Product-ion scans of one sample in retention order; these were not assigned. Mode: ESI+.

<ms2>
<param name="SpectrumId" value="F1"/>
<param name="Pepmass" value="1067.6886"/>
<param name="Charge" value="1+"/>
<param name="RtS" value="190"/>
<Mz>153.1276 169.0450 237.1448 239.1605 321.1667 339.1786 385.2162 407.2762 409.2912 535.3246 537.3342 553.3334 555.3479 556.3575 681.3785 683.3936 684.3979 707.4691</Mz>
<i>232 333 280 1000 717 360 856 266 922 251 810 321 762 240 268 735 288 572</i>
</ms2>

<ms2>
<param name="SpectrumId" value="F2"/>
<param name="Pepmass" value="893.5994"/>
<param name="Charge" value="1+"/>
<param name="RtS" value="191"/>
<Mz>69.0981 83.0841 151.1003 153.1924 211.2209 237.2446 239.2615 321.3030 322.3069 339.3204 381.4233 409.4677 410.4672 509.5200 510.5248 527.5406 528.5349 537.5640</Mz>
<i>421 157 301 557 644 212 204 958 326 507 1000 404 193 617 255 311 195 462</i>
</ms2>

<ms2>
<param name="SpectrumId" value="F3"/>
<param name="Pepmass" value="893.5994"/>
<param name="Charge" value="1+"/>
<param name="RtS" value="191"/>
<Mz>69.0993 151.0999 153.1932 193.1994 211.2177 237.2452 239.2631 321.3029 322.3093 339.3199 381.4229 382.4225 389.4321 409.4641 509.5229 510.5251 527.5410 537.5684</Mz>
<i>232 131 144 115 566 193 258 475 96 554 1000 153 129 388 468 250 321 274</i>
</ms2>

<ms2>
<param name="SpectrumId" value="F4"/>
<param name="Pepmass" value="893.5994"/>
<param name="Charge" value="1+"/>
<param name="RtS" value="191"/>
<Mz>69.0998 83.1199 135.1754 151.0982 153.1907 169.1175 193.2022 211.2211 239.2647 321.3023 322.3047 339.3200 381.4236 409.4639 509.5248 510.5288 537.5621 577.6455</Mz>
<i>209 208 261 176 450 189 215 802 294 783 215 444 1000 388 780 176 366 186</i>
</ms2>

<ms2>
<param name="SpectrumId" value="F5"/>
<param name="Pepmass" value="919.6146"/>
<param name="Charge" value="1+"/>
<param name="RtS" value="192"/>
<Mz>55.0768 83.0482 83.0840 133.0789 151.0954 153.1913 237.2452 321.3021 339.3294 340.3275 381.3414 407.4506 408.4542 491.4978 535.5496 536.5560 553.5690 705.7441</Mz>
<i>115 95 186 149 140 105 479 409 168 89 93 1000 290 84 411 134 198 234</i>
</ms2>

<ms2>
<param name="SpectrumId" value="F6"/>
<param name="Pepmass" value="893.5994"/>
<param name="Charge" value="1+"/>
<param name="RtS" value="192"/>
<Mz>55.0404 55.0766 69.0991 111.0892 151.1010 153.1907 211.2170 237.2456 239.2579 321.3047 339.3192 363.4017 381.4223 407.4492 409.4647 509.5189 510.5227 537.5618</Mz>
<i>238 322 481 285 341 785 584 294 352 565 520 278 1000 318 700 732 269 406</i>
</ms2>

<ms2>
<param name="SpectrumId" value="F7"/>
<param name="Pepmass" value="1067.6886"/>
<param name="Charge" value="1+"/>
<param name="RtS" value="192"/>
<Mz>153.1912 237.2436 239.2600 321.3010 339.3185 385.3790 407.4499 409.4655 535.5494 536.5464 537.5627 538.5686 555.5800 683.6809 684.6834 707.7633 708.7756 924.0157</Mz>
<i>396 698 769 979 459 616 350 300 291 259 935 266 415 1000 569 685 251 271</i>
</ms2>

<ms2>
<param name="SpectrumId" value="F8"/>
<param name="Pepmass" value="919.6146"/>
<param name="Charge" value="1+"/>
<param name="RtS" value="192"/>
<Mz>69.0977 83.1200 151.0984 193.2070 237.2448 303.2721 321.2985 339.3256 392.4435 393.3260 407.4466 408.4540 409.4594 535.5449 536.5489 537.5560 553.5707 554.5692</Mz>
<i>162 101 201 76 538 75 305 134 62 67 1000 233 212 597 301 76 136 101</i>
</ms2>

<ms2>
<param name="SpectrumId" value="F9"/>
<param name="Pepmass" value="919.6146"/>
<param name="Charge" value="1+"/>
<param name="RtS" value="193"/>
<Mz>69.0991 79.0861 83.0818 95.1232 151.1002 153.1899 237.2442 238.2489 321.2999 339.3207 340.3239 407.4456 408.4510 535.5480 536.5416 537.5632 553.5624 554.5598</Mz>
<i>109 83 86 102 190 98 629 127 481 260 120 1000 206 338 163 123 255 81</i>
</ms2>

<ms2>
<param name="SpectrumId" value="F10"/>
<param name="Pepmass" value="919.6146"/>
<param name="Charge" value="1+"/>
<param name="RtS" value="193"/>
<Mz>69.0970 95.1222 151.0962 237.2466 239.2620 321.3004 322.3007 339.3167 367.3629 407.4447 408.4478 409.4581 410.4539 535.5468 536.5485 537.5593 553.5604 554.5667</Mz>
<i>131 99 190 277 99 444 104 358 99 1000 325 182 91 616 118 260 336 136</i>
</ms2>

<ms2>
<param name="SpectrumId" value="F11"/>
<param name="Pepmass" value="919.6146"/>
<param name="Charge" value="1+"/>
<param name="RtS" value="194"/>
<Mz>69.0984 83.1189 133.0813 151.0981 169.1184 237.2434 239.2613 321.2986 322.3072 339.3160 407.4430 408.4492 409.4564 535.5456 536.5466 537.5575 553.5588 707.7620</Mz>
<i>193 196 137 143 167 496 343 570 161 453 1000 347 504 835 212 160 291 182</i>
</ms2>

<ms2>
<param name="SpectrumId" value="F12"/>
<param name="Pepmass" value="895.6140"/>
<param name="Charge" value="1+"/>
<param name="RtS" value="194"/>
<Mz>55.0378 55.0759 69.0973 73.0585 153.1907 211.2185 239.2592 321.2963 322.3030 363.3981 381.4159 409.4578 509.5161 510.5118 527.5245 537.5574 555.5826 707.7352</Mz>
<i>331 221 650 262 1000 505 428 789 379 324 338 580 758 342 288 262 219 238</i>
</ms2>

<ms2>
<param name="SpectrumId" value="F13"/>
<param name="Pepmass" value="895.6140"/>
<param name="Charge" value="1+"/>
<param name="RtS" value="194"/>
<Mz>67.0425 69.0976 153.1942 193.1977 194.1966 211.2134 239.2604 240.2649 321.3017 322.3036 339.3119 363.3976 363.4152 409.4528 509.5174 527.5331 533.6017 537.5632</Mz>
<i>290 550 515 486 288 479 1000 300 950 318 323 460 330 402 875 567 462 520</i>
</ms2>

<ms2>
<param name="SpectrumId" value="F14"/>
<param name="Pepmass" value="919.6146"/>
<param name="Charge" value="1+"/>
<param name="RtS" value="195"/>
<Mz>69.0972 83.0845 151.1005 153.1903 237.2427 239.2602 321.2990 322.3002 339.3181 389.4225 407.4448 408.4476 409.4607 535.5438 536.5485 537.5566 553.5613 554.5640</Mz>
<i>223 161 196 487 1000 220 774 239 584 145 642 193 573 738 187 504 199 187</i>
</ms2>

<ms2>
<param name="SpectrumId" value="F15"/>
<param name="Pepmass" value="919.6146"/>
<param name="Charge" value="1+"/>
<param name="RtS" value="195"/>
<Mz>55.0399 69.0984 151.0964 153.1901 237.2448 239.2620 321.3003 322.2966 339.3141 407.4453 408.4516 409.4606 410.4626 535.5477 536.5482 537.5569 553.5623 555.5847</Mz>
<i>262 253 234 433 852 164 1000 170 442 554 226 648 177 470 257 642 224 234</i>
</ms2>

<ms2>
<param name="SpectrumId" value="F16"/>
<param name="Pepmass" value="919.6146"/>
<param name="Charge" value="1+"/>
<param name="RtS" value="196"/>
<Mz>69.0977 107.1282 111.0885 153.1906 169.1155 237.2438 239.2608 303.2780 321.2995 339.3172 407.4440 409.4600 535.5451 536.5445 537.5612 553.5521 555.5798 707.7639</Mz>
<i>198 109 108 281 164 302 181 77 1000 263 132 495 363 159 424 98 85 109</i>
</ms2>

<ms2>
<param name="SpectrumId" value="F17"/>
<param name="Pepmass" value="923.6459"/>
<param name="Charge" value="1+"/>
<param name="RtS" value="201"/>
<Mz>96.1239 107.1317 153.1918 193.2002 239.2628 251.2352 321.2982 339.3185 340.3246 363.4048 409.4601 410.4647 537.5600 538.5662 555.5870 556.5900 607.7003 708.7614</Mz>
<i>157 185 506 205 304 220 1000 392 202 237 605 173 833 412 163 244 168 172</i>
</ms2>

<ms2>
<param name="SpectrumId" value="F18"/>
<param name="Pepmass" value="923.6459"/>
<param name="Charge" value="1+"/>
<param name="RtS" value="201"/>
<Mz>55.0406 71.0799 153.1918 154.1913 169.1174 203.2292 239.2610 321.3015 339.3162 340.3257 386.3795 391.4435 409.4623 410.4650 537.5605 538.5682 555.5811 608.7040</Mz>
<i>177 165 703 211 233 171 1000 475 583 214 401 653 735 427 800 337 186 171</i>
</ms2>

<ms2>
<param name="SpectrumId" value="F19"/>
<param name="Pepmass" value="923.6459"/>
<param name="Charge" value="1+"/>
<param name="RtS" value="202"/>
<Mz>55.0375 55.0762 67.0412 69.1008 149.1540 153.1883 169.1154 211.2156 221.2430 239.2605 240.2614 385.3781 391.4428 407.4346 409.4651 561.6381 607.7092 608.7009</Mz>
<i>219 274 260 202 250 344 219 316 265 757 343 269 313 198 1000 450 271 202</i>
</ms2>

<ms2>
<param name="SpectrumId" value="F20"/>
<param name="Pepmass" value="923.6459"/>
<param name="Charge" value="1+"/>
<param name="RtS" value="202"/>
<Mz>135.0981 169.1203 172.1663 239.2611 240.2686 321.3031 322.3109 339.3279 391.4405 392.4425 409.4644 410.4771 413.4249 437.5081 537.5572 555.5767 556.5807 561.6379</Mz>
<i>298 232 229 799 275 442 257 239 833 1000 823 208 222 245 368 353 261 318</i>
</ms2>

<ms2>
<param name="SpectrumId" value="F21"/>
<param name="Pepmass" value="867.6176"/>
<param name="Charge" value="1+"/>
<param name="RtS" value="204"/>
<Mz>69.0677 71.0870 85.0988 97.1008 163.1529 169.0464 187.0549 211.1297 212.1320 237.1426 238.1456 239.1608 385.2153 386.2169 399.3678 526.6535 541.4116 722.5455</Mz>
<i>120 196 119 102 124 570 424 381 142 142 97 1000 143 110 192 132 101 117</i>
</ms2>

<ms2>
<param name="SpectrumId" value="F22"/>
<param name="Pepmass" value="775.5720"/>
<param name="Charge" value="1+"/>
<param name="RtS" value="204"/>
<Mz>82.0645 85.0644 107.0819 193.1223 219.1294 219.1758 240.1648 391.2746 407.2683 408.2750 409.2957</Mz>
<i>378 454 260 766 522 1000 483 394 255 119 55</i>
</ms2>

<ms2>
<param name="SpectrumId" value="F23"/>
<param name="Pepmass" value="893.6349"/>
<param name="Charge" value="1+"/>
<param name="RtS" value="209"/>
<Mz>55.0558 67.0141 87.0440 96.0867 97.1042 169.0470 187.0560 237.1448 238.1451 246.1294 341.3040 342.3077 383.2015 407.2734 522.3535 533.4222 534.4173 893.6287</Mz>
<i>113 161 72 87 77 262 188 1000 164 106 76 63 182 67 108 140 92 68</i>
</ms2>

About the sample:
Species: Antarctic bacteria
Instrument: Agilent QTOF
Dataset: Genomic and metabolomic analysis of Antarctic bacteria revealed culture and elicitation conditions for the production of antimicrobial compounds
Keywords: Metabolome, Antarctic, Bacteria
